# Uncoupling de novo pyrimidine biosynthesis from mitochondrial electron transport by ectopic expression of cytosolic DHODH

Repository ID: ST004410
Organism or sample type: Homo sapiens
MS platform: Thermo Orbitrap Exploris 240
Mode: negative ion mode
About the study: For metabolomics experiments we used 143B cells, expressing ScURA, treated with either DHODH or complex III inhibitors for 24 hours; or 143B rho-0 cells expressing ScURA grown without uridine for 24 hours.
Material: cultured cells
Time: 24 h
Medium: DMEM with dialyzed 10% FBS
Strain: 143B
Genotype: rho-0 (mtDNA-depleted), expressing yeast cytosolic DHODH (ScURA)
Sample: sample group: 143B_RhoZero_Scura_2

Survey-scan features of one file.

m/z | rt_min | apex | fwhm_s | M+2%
60.993 | 0.37 | 4.1e8 | 4 | -
60.993 | 0.38 | 4.2e8 | 5 | -
60.993 | 0.43 | 4.4e8 | 9 | -
60.993 | 0.45 | 4.5e8 | 7 | -
60.993 | 0.56 | 4.2e8 | 4 | -
60.993 | 0.60 | 4.4e8 | 7 | 1
61.997 | 0.62 | 6.6e6 | 4 | -
60.993 | 0.67 | 4.4e8 | 5 | -
60.993 | 0.68 | 4.4e8 | 5 | -
60.993 | 0.73 | 4.3e8 | 5 | -
60.993 | 0.76 | 4.4e8 | 4 | -
60.993 | 0.78 | 4.3e8 | 5 | -
60.993 | 0.81 | 4.3e8 | 4 | -
60.993 | 0.97 | 4.3e8 | 11 | -
61.997 | 0.98 | 6.9e6 | 4 | -
60.993 | 1.00 | 4.3e8 | 4 | -
60.993 | 1.03 | 4.3e8 | 9 | -
747.518 | 1.06 | 3.6e6 | 6 | 14
885.550 | 1.06 | 3.1e6 | 6 | 14
883.534 | 1.06 | 2.7e6 | 6 | -
722.513 | 1.07 | 1.3e6 | 18 | -
473.282 | 1.09 | 9.4e6 | 6 | 4
421.226 | 1.09 | 2.6e6 | 14 | -
764.525 | 1.09 | 1.4e6 | 10 | -
820.571 | 1.11 | 6.6e6 | 22 | 14
846.587 | 1.11 | 3.4e6 | 22 | 20
818.555 | 1.11 | 3.3e6 | 17 | -
766.521 | 1.11 | 1.7e6 | 17 | -
655.421 | 1.11 | 1.7e6 | 6 | -
792.539 | 1.12 | 5.3e6 | 16 | 12
325.184 | 1.17 | 5.5e6 | 18 | -
305.216 | 1.17 | 3.8e6 | 15 | -
293.180 | 1.17 | 2.3e6 | 8 | -
309.174 | 1.17 | 1.8e6 | 12 | 13
60.993 | 1.18 | 4.0e8 | 4 | -
283.264 | 1.21 | 2.3e7 | 24 | 2
277.184 | 1.21 | 1.5e7 | 12 | 5
291.200 | 1.21 | 1.0e7 | 13 | 5
311.169 | 1.21 | 6.4e6 | 17 | -
60.993 | 1.23 | 4.2e8 | 7 | -
265.148 | 1.23 | 3.3e7 | 12 | 4
339.199 | 1.23 | 3.2e6 | 20 | -
227.202 | 1.23 | 2.8e6 | 15 | -
297.153 | 1.23 | 2.6e6 | 14 | -
281.249 | 1.25 | 4.1e6 | 19 | -
255.233 | 1.26 | 5.3e7 | 21 | 1
277.181 | 1.28 | 4.9e6 | 10 | -
199.170 | 1.28 | 1.3e6 | 14 | -
293.175 | 1.29 | 9.0e6 | 9 | -
199.090 | 1.29 | 1.6e6 | 9 | -
309.170 | 1.31 | 1.8e6 | 10 | -
420.242 | 1.31 | 1.6e6 | 18 | -
157.123 | 1.32 | 2.8e6 | 4 | -
60.993 | 1.34 | 4.2e8 | 7 | -
192.083 | 1.34 | 3.7e6 | 6 | -
185.075 | 1.34 | 3.6e6 | 4 | -
60.993 | 1.36 | 4.2e8 | 3 | -
395.243 | 1.36 | 1.8e6 | 18 | -
60.993 | 1.42 | 4.1e8 | 6 | -
185.075 | 1.42 | 6.1e6 | 6 | -
333.091 | 1.42 | 5.6e6 | 8 | -
192.049 | 1.42 | 3.7e6 | 7 | -
242.176 | 1.43 | 5.0e6 | 7 | -
282.098 | 1.43 | 2.9e6 | 9 | -
339.181 | 1.43 | 1.4e6 | 8 | -
178.067 | 1.45 | 4.7e6 | 5 | -
60.993 | 1.46 | 4.1e8 | 4 | -
62.997 | 1.46 | 5.1e6 | 6 | -
178.067 | 1.49 | 6.4e6 | 4 | -
171.103 | 1.49 | 2.1e6 | 7 | -
228.160 | 1.51 | 1.7e6 | 6 | -
129.056 | 1.54 | 1.7e7 | 4 | -
202.108 | 1.54 | 1.0e7 | 4 | -
236.093 | 1.54 | 5.2e6 | 3 | -
309.171 | 1.54 | 1.7e6 | 4 | -
60.993 | 1.57 | 4.3e8 | 8 | -
218.103 | 1.62 | 1.4e7 | 4 | -
183.066 | 1.62 | 1.6e6 | 12 | -
437.214 | 1.63 | 1.7e6 | 7 | -
60.993 | 1.65 | 4.3e8 | 5 | -
60.993 | 1.68 | 4.3e8 | 7 | -
218.103 | 1.68 | 1.1e7 | 6 | -
61.988 | 1.77 | 3.0e6 | 32 | -
60.993 | 1.79 | 4.2e8 | 8 | -
166.054 | 1.79 | 2.2e6 | 44 | -
60.993 | 1.80 | 4.3e8 | 8 | -
62.997 | 1.82 | 5.1e6 | 36 | -
75.009 | 1.84 | 2.0e7 | 3 | -
60.993 | 1.88 | 3.8e8 | 4 | -
75.009 | 1.93 | 7.4e7 | 4 | -
75.009 | 1.98 | 9.1e7 | 4 | -
60.993 | 1.99 | 3.7e8 | 8 | -
75.009 | 2.01 | 9.8e7 | 6 | -
218.103 | 2.01 | 2.4e6 | 8 | -
60.993 | 2.05 | 3.2e8 | 5 | -
75.009 | 2.05 | 1.0e8 | 4 | 1
76.012 | 2.12 | 3.0e6 | 6 | -
60.993 | 2.16 | 3.2e8 | 7 | -
60.993 | 2.19 | 3.2e8 | 4 | -
75.009 | 2.19 | 1.1e8 | 21 | -
60.993 | 2.23 | 3.3e8 | 4 | -
60.993 | 2.27 | 3.5e8 | 7 | -
60.993 | 2.29 | 3.4e8 | 3 | -
60.993 | 2.41 | 3.7e8 | 7 | -
60.993 | 2.49 | 3.5e8 | 5 | -
115.040 | 2.49 | 1.9e6 | 7 | -
185.075 | 2.51 | 2.1e6 | 3 | -
178.067 | 2.52 | 1.3e7 | 3 | -
353.048 | 2.52 | 8.4e6 | 3 | -
237.124 | 2.52 | 5.7e6 | 8 | -
357.140 | 2.52 | 4.6e6 | 4 | -
202.108 | 2.52 | 2.6e6 | 4 | -
236.093 | 2.52 | 2.3e6 | 3 | -
420.242 | 2.52 | 2.3e6 | 4 | -
371.156 | 2.52 | 1.5e6 | 4 | -
60.993 | 2.54 | 3.9e8 | 9 | -
190.054 | 2.54 | 5.3e6 | 6 | -
188.093 | 2.54 | 3.5e6 | 3 | -
101.061 | 2.54 | 2.5e6 | 61 | -
217.119 | 2.54 | 1.6e6 | 3 | -
75.009 | 2.55 | 1.0e7 | 6 | -
62.997 | 2.55 | 4.5e6 | 11 | -
133.992 | 2.55 | 3.4e6 | 4 | -
192.034 | 2.55 | 1.3e6 | 5 | -
60.993 | 2.60 | 4.3e8 | 11 | -
60.993 | 2.76 | 4.2e8 | 3 | 1
87.009 | 2.76 | 2.3e6 | 10 | -
61.997 | 2.77 | 6.7e6 | 4 | -
218.103 | 2.79 | 4.9e7 | 7 | -
60.993 | 2.80 | 4.2e8 | 7 | 1
437.213 | 2.80 | 1.3e7 | 10 | 4
459.195 | 2.80 | 1.6e6 | 10 | -
60.993 | 2.86 | 4.3e8 | 5 | -
89.024 | 2.88 | 1.6e7 | 7 | -
60.993 | 2.96 | 4.2e8 | 8 | -
61.997 | 2.99 | 6.5e6 | 4 | -
190.072 | 3.02 | 2.2e6 | 7 | -
60.993 | 3.05 | 4.1e8 | 7 | -
60.993 | 3.07 | 3.9e8 | 4 | -
89.024 | 3.07 | 4.1e7 | 9 | -
60.993 | 3.10 | 4.2e8 | 3 | -
89.024 | 3.11 | 4.8e7 | 4 | -
60.993 | 3.13 | 4.2e8 | 11 | -
181.051 | 3.16 | 2.2e6 | 4 | -
89.024 | 3.24 | 1.3e8 | 6 | -
181.051 | 3.25 | 3.1e6 | 10 | -
60.993 | 3.27 | 4.3e8 | 18 | -
90.028 | 3.28 | 5.5e6 | 6 | -
89.024 | 3.32 | 2.1e8 | 4 | -
89.024 | 3.35 | 2.3e8 | 4 | 1
89.024 | 3.39 | 2.4e8 | 8 | 1
164.072 | 3.41 | 2.2e6 | 7 | -
89.026 | 3.43 | 1.8e6 | 8 | -
187.042 | 3.46 | 4.6e6 | 4 | -
221.012 | 3.46 | 2.7e6 | 6 | -
128.035 | 3.47 | 7.2e6 | 8 | -
60.993 | 3.49 | 4.2e8 | 6 | -
62.997 | 3.50 | 5.3e6 | 23 | -
60.993 | 3.52 | 4.1e8 | 6 | -
89.024 | 3.52 | 7.8e7 | 4 | -
60.993 | 3.57 | 4.2e8 | 4 | -
60.993 | 3.58 | 4.1e8 | 3 | -
62.997 | 3.58 | 5.4e6 | 12 | -
164.072 | 3.60 | 1.4e7 | 13 | -
60.993 | 3.61 | 4.2e8 | 4 | -
217.083 | 3.63 | 5.2e6 | 6 | -
60.993 | 3.64 | 3.9e8 | 4 | -
61.988 | 3.64 | 2.0e7 | 5 | -
146.966 | 3.64 | 1.9e6 | 7 | -
60.993 | 3.67 | 4.0e8 | 5 | -
89.024 | 3.67 | 1.8e7 | 12 | -
60.993 | 3.69 | 4.1e8 | 7 | -
60.993 | 3.74 | 4.1e8 | 3 | -
60.993 | 3.78 | 4.2e8 | 10 | -
62.997 | 3.81 | 5.2e6 | 16 | -
60.994 | 3.91 | 3.8e6 | 10 | -
60.993 | 3.94 | 4.2e8 | 7 | -
128.035 | 3.95 | 4.7e7 | 7 | -
130.087 | 3.95 | 1.6e6 | 7 | -
60.993 | 4.00 | 4.2e8 | 8 | -
217.083 | 4.03 | 1.6e7 | 20 | -
279.060 | 4.03 | 3.7e6 | 21 | -
257.078 | 4.03 | 1.3e6 | 16 | -
128.035 | 4.05 | 6.0e7 | 12 | 1
62.997 | 4.09 | 5.3e6 | 21 | -
218.086 | 4.09 | 1.5e6 | 20 | -
60.993 | 4.14 | 4.1e8 | 4 | -
130.087 | 4.16 | 8.8e6 | 40 | -
60.993 | 4.17 | 4.2e8 | 7 | -
129.039 | 4.19 | 1.9e6 | 6 | -
61.997 | 4.22 | 6.7e6 | 4 | -
60.993 | 4.25 | 4.3e8 | 6 | -
60.993 | 4.33 | 4.3e8 | 8 | -
60.993 | 4.42 | 4.2e8 | 4 | -
146.046 | 4.42 | 2.4e6 | 21 | -
60.993 | 4.47 | 4.1e8 | 7 | -
128.035 | 4.53 | 3.5e6 | 9 | -
60.993 | 4.54 | 4.3e8 | 6 | -
62.997 | 4.59 | 5.3e6 | 20 | -
60.993 | 4.64 | 4.1e8 | 7 | -
60.993 | 4.67 | 4.2e8 | 13 | -
128.035 | 4.68 | 2.6e6 | 10 | -
61.997 | 4.73 | 6.4e6 | 4 | -
148.044 | 4.73 | 2.1e6 | 7 | -
89.024 | 4.75 | 2.4e6 | 83 | -
60.993 | 4.82 | 4.2e8 | 5 | -
148.044 | 4.84 | 3.3e6 | 13 | -
60.993 | 4.85 | 4.2e8 | 10 | -
62.997 | 4.92 | 5.3e6 | 10 | -
60.993 | 4.96 | 4.2e8 | 8 | -
61.996 | 4.99 | 7.4e6 | 6 | -
203.083 | 5.01 | 3.5e6 | 6 | -
60.993 | 5.03 | 4.2e8 | 4 | -
60.993 | 5.06 | 4.2e8 | 10 | -
60.993 | 5.10 | 4.2e8 | 5 | -
203.083 | 5.13 | 6.3e6 | 12 | -
60.993 | 5.18 | 4.1e8 | 4 | -
166.054 | 5.21 | 1.9e6 | 20 | -
61.997 | 5.23 | 6.6e6 | 4 | -
60.993 | 5.30 | 4.3e8 | 9 | -
62.997 | 5.32 | 5.5e6 | 21 | -
60.993 | 5.35 | 4.2e8 | 4 | -
60.993 | 5.38 | 4.3e8 | 4 | -
166.054 | 5.40 | 2.2e6 | 6 | -
60.994 | 5.45 | 2.9e6 | 8 | -
60.993 | 5.48 | 4.3e8 | 9 | -
60.993 | 5.55 | 4.2e8 | 4 | -
116.072 | 5.55 | 4.9e6 | 7 | -
60.993 | 5.57 | 4.2e8 | 6 | -
61.988 | 5.57 | 2.9e6 | 33 | -
60.993 | 5.60 | 4.1e8 | 4 | -
94.981 | 5.60 | 1.3e6 | 96 | -
60.993 | 5.63 | 4.2e8 | 6 | -
124.122 | 5.63 | 3.2e6 | 12 | -
60.993 | 5.73 | 4.3e8 | 8 | -
78.919 | 5.76 | 1.4e6 | 18 | -
80.917 | 5.77 | 1.6e6 | 19 | -
60.993 | 5.82 | 4.3e8 | 5 | -
101.061 | 5.85 | 1.5e6 | 33 | -
60.993 | 5.86 | 4.2e8 | 6 | 1
61.997 | 5.86 | 6.7e6 | 4 | -
114.056 | 5.91 | 1.4e6 | 11 | -
60.993 | 5.93 | 4.0e8 | 8 | -
96.970 | 5.93 | 3.0e6 | 5 | -
60.993 | 5.96 | 3.9e8 | 4 | 1
135.030 | 6.02 | 1.9e6 | 22 | -
98.967 | 6.04 | 2.5e6 | 8 | -
197.808 | 6.04 | 1.9e6 | 4 | -
134.895 | 6.04 | 1.3e6 | 6 | -
96.970 | 6.05 | 7.9e6 | 7 | -
60.993 | 6.07 | 3.6e8 | 8 | -
208.935 | 6.08 | 2.1e6 | 6 | -
237.124 | 6.08 | 1.8e6 | 24 | -
60.993 | 6.10 | 3.3e8 | 4 | -
92.928 | 6.13 | 1.7e6 | 4 | -
156.043 | 6.18 | 2.0e6 | 4 | -
60.993 | 6.19 | 3.1e8 | 6 | 1
246.057 | 6.19 | 3.0e6 | 26 | -
158.040 | 6.22 | 1.7e6 | 5 | -
112.986 | 6.22 | 1.5e6 | 14 | -
89.024 | 6.24 | 2.6e6 | 9 | -
94.925 | 6.24 | 1.3e6 | 18 | -
215.033 | 6.25 | 3.6e6 | 5 | -
60.994 | 6.25 | 2.8e6 | 8 | -
92.928 | 6.25 | 1.8e6 | 18 | -
156.043 | 6.27 | 6.8e6 | 11 | -
60.993 | 6.28 | 2.7e8 | 6 | -
98.967 | 6.28 | 4.8e6 | 16 | -
62.997 | 6.28 | 3.2e6 | 11 | -
180.067 | 6.31 | 8.2e6 | 17 | -
60.993 | 6.35 | 2.4e8 | 4 | -
215.033 | 6.35 | 5.2e6 | 6 | 32
112.986 | 6.35 | 2.4e6 | 7 | -
60.993 | 6.38 | 2.4e8 | 5 | -
96.970 | 6.38 | 1.5e7 | 20 | 1
96.970 | 6.42 | 1.7e7 | 3 | -
180.067 | 6.47 | 3.0e6 | 5 | -
60.994 | 6.50 | 1.6e6 | 4 | -
96.970 | 6.52 | 1.8e7 | 11 | -
197.808 | 6.52 | 1.2e7 | 4 | 51
195.811 | 6.52 | 9.0e6 | 4 | -
134.895 | 6.52 | 7.7e6 | 4 | -
98.967 | 6.52 | 6.3e6 | 15 | -
162.839 | 6.52 | 5.8e6 | 6 | -
160.842 | 6.52 | 5.3e6 | 6 | -
136.892 | 6.52 | 2.3e6 | 4 | -
164.836 | 6.52 | 1.8e6 | 5 | -
60.993 | 6.55 | 2.2e8 | 4 | -
112.986 | 6.56 | 4.0e6 | 19 | -
245.043 | 6.58 | 8.5e6 | 6 | 2
89.024 | 6.58 | 4.5e6 | 20 | -
92.928 | 6.58 | 2.0e6 | 10 | -
94.925 | 6.58 | 1.3e6 | 18 | -
60.993 | 6.61 | 3.7e8 | 4 | -
192.088 | 6.61 | 1.8e6 | 8 | -
60.993 | 6.69 | 4.2e8 | 6 | -
217.048 | 6.72 | 1.2e7 | 13 | 34
62.997 | 6.72 | 5.0e6 | 12 | -
181.072 | 6.72 | 3.3e6 | 9 | -
62.997 | 6.77 | 5.1e6 | 8 | -
89.024 | 6.77 | 2.7e6 | 17 | -
60.993 | 6.84 | 4.3e8 | 10 | -
195.051 | 6.86 | 6.3e6 | 8 | -
166.054 | 6.86 | 1.4e6 | 31 | -
60.993 | 6.89 | 4.3e8 | 8 | -
308.099 | 6.89 | 5.6e6 | 11 | -
94.981 | 6.89 | 1.5e6 | 22 | -
62.997 | 6.91 | 5.2e6 | 8 | -
60.993 | 6.97 | 4.2e8 | 6 | -
60.993 | 6.98 | 4.3e8 | 7 | -
60.993 | 7.05 | 4.2e8 | 4 | -
215.033 | 7.05 | 2.4e6 | 7 | 36
259.091 | 7.05 | 2.0e6 | 7 | -
118.051 | 7.06 | 2.5e7 | 10 | 1
298.114 | 7.06 | 5.4e6 | 10 | -
60.993 | 7.08 | 4.3e8 | 6 | -
74.025 | 7.08 | 1.8e6 | 11 | -
124.007 | 7.09 | 6.5e6 | 5 | -
171.006 | 7.11 | 2.9e6 | 6 | -
60.993 | 7.14 | 4.3e8 | 6 | -
124.007 | 7.14 | 6.6e6 | 8 | -
381.110 | 7.15 | 2.8e6 | 10 | 7
60.993 | 7.23 | 4.3e8 | 6 | -
62.997 | 7.23 | 5.5e6 | 31 | -
197.022 | 7.23 | 2.0e6 | 7 | -
318.096 | 7.25 | 1.3e7 | 11 | 3
171.006 | 7.25 | 1.1e7 | 10 | 1
428.109 | 7.25 | 1.4e6 | 8 | -
256.096 | 7.26 | 2.5e6 | 11 | -
94.981 | 7.26 | 1.4e6 | 23 | -
60.993 | 7.28 | 4.3e8 | 6 | -
195.051 | 7.31 | 4.8e6 | 8 | -
178.072 | 7.31 | 1.6e6 | 21 | -
60.993 | 7.36 | 4.2e8 | 4 | -
60.993 | 7.37 | 4.3e8 | 3 | -
88.040 | 7.37 | 3.8e6 | 6 | -
89.024 | 7.37 | 2.3e6 | 30 | -
60.993 | 7.40 | 4.2e8 | 4 | -
60.993 | 7.43 | 4.2e8 | 3 | -
60.993 | 7.45 | 4.1e8 | 6 | -
664.118 | 7.45 | 4.7e6 | 9 | -
325.125 | 7.46 | 1.5e6 | 8 | -
188.056 | 7.50 | 4.8e6 | 6 | -
146.065 | 7.51 | 3.4e6 | 4 | -
313.113 | 7.53 | 3.9e6 | 10 | -
188.056 | 7.54 | 5.2e6 | 9 | -
60.995 | 7.54 | 2.0e6 | 6 | -
62.997 | 7.56 | 5.0e6 | 4 | -
291.131 | 7.56 | 2.5e6 | 10 | -
346.055 | 7.56 | 2.0e6 | 9 | -
130.087 | 7.57 | 3.7e6 | 4 | -
146.046 | 7.57 | 1.6e6 | 5 | -
60.993 | 7.59 | 4.4e8 | 12 | -
145.062 | 7.59 | 9.8e7 | 10 | 1
127.051 | 7.59 | 2.6e6 | 8 | -
808.171 | 7.59 | 2.4e6 | 8 | 7
540.054 | 7.60 | 2.1e6 | 10 | -
662.102 | 7.62 | 8.1e6 | 10 | -
62.997 | 7.63 | 5.5e6 | 5 | -
60.993 | 7.65 | 4.4e8 | 7 | -
130.087 | 7.65 | 5.0e6 | 7 | -
218.067 | 7.68 | 3.7e6 | 9 | -
94.981 | 7.68 | 3.1e6 | 15 | -
328.059 | 7.68 | 1.8e6 | 20 | -
306.076 | 7.70 | 1.4e8 | 15 | 5
307.074 | 7.70 | 1.7e6 | 13 | -
304.061 | 7.71 | 1.9e6 | 10 | -
60.993 | 7.73 | 4.4e8 | 6 | 1
613.160 | 7.73 | 8.7e6 | 11 | 8
146.046 | 7.73 | 4.2e6 | 9 | -
188.056 | 7.74 | 2.0e7 | 7 | -
635.142 | 7.74 | 1.5e6 | 12 | -
152.535 | 7.76 | 2.3e6 | 10 | -
60.993 | 7.77 | 4.5e8 | 4 | -
145.062 | 7.77 | 5.6e6 | 8 | -
305.045 | 7.79 | 4.8e6 | 9 | -
341.108 | 7.79 | 1.9e6 | 8 | -
60.993 | 7.81 | 4.4e8 | 4 | -
188.056 | 7.81 | 3.3e7 | 7 | 1
231.062 | 7.82 | 2.8e6 | 11 | -
128.035 | 7.82 | 1.7e6 | 8 | -
488.162 | 7.84 | 1.3e6 | 7 | -
147.049 | 7.85 | 2.7e6 | 5 | -
521.132 | 7.87 | 1.3e6 | 7 | -
62.997 | 7.88 | 5.6e6 | 8 | -
245.971 | 7.88 | 3.5e6 | 4 | -
315.081 | 7.88 | 1.8e6 | 9 | -
261.073 | 7.90 | 4.0e6 | 8 | -
96.970 | 7.90 | 3.5e6 | 5 | -
128.035 | 7.90 | 2.6e6 | 7 | -
60.993 | 7.91 | 4.5e8 | 7 | -
146.046 | 7.91 | 8.3e7 | 6 | 1
214.049 | 7.91 | 8.5e6 | 7 | -
102.056 | 7.91 | 1.4e6 | 11 | -
146.046 | 7.96 | 7.4e7 | 7 | -
182.059 | 7.96 | 5.7e6 | 5 | -
329.112 | 7.96 | 2.5e6 | 8 | -
74.025 | 7.96 | 2.3e6 | 5 | -
60.993 | 7.99 | 4.3e8 | 4 | -
244.059 | 8.01 | 8.7e6 | 10 | 2
